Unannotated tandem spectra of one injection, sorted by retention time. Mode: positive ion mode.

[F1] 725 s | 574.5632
148.114;25,
165.163;25,
205.119;63,
206.124;50,
225.087;26,
251.162;34,
265.987;27,
309.109;25,
437.229;27,
459.281;28,
504.315;30,
504.409;27,
532.475;47,
571.429;100,
571.834;25,
572.434;60,
572.500;33,
572.569;37

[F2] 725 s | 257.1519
120.085;67,
189.094;63,
212.094;85,
215.142;76,
239.157;100,
243.174;72,
255.187;65

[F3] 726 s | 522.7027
167.105;13,
184.888;18,
254.284;17,
270.284;18,
270.317;31,
279.159;14,
282.286;22,
282.312;15,
312.326;94,
322.346;26,
340.356;100,
341.368;16,
416.347;12,
435.008;12,
476.338;15,
507.244;12,
519.583;12,
520.590;25

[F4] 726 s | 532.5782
166.088;26,
176.126;24,
203.179;25,
226.953;100,
235.095;24,
235.208;45,
251.129;51,
262.255;27,
274.191;25,
334.160;24,
491.398;31,
529.309;30,
529.426;59,
529.557;59,
529.818;80,
530.392;73,
530.426;51,
530.534;53

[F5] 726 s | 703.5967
158.964;19,
226.951;72,
231.176;15,
362.932;15,
395.222;14,
430.917;100,
431.914;15,
432.909;19,
498.905;32,
566.898;18,
569.327;15,
573.446;18,
587.480;18,
634.407;14,
637.421;19,
700.387;18,
701.393;19,
701.537;54

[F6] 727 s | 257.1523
197.107;88,
239.146;95,
239.180;100,
255.192;88,
255.217;88

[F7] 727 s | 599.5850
109.100;14,
110.123;13,
134.100;13,
191.107;19,
226.953;34,
243.166;14,
251.197;13,
273.168;15,
362.929;30,
387.263;14,
532.466;23,
533.464;17,
596.385;53,
596.525;64,
597.393;18,
597.445;100,
597.523;56,
597.630;21

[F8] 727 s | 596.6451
151.154;50,
158.966;84,
226.952;53,
227.128;75,
255.151;57,
273.168;74,
274.173;56,
282.310;68,
294.937;56,
324.355;58,
415.798;51,
526.296;65,
532.467;72,
593.372;63,
593.423;50,
594.411;59,
594.561;59,
594.659;100

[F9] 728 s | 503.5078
131.881;27,
171.069;26,
199.180;28,
200.172;24,
265.962;37,
331.147;24,
379.724;26,
388.870;29,
437.236;79,
441.803;26,
457.468;26,
460.452;25,
485.439;23,
487.462;23,
500.517;36,
501.331;34,
501.387;100,
501.467;23

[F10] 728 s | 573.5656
91.054;4,
151.039;2,
205.120;100,
206.122;16,
217.190;3,
240.114;2,
249.181;2,
251.162;8,
253.209;2,
265.250;3,
273.142;3,
289.182;4,
293.183;3,
295.152;21,
296.150;4,
570.328;3,
571.337;7,
571.433;6

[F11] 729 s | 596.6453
123.085;51,
158.965;53,
197.115;51,
226.951;100,
227.956;58,
228.136;48,
273.173;82,
287.161;49,
293.211;73,
311.153;85,
315.191;66,
316.231;53,
345.232;80,
345.260;55,
525.297;62,
593.380;58,
594.460;58,
594.506;65

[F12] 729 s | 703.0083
150.129;20,
153.142;12,
158.963;50,
167.056;12,
226.235;12,
226.952;100,
294.209;12,
299.203;14,
430.915;67,
469.914;13,
495.265;14,
498.901;25,
566.329;12,
569.316;14,
637.405;12,
699.408;15,
700.557;13,
701.480;14

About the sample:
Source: Cyanobacteria
Acquired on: maXis
Preparation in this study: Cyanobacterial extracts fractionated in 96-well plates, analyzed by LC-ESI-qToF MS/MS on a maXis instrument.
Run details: method: LC-ESI-qToF MS/MS, maXis
Title: Cyanobacteria
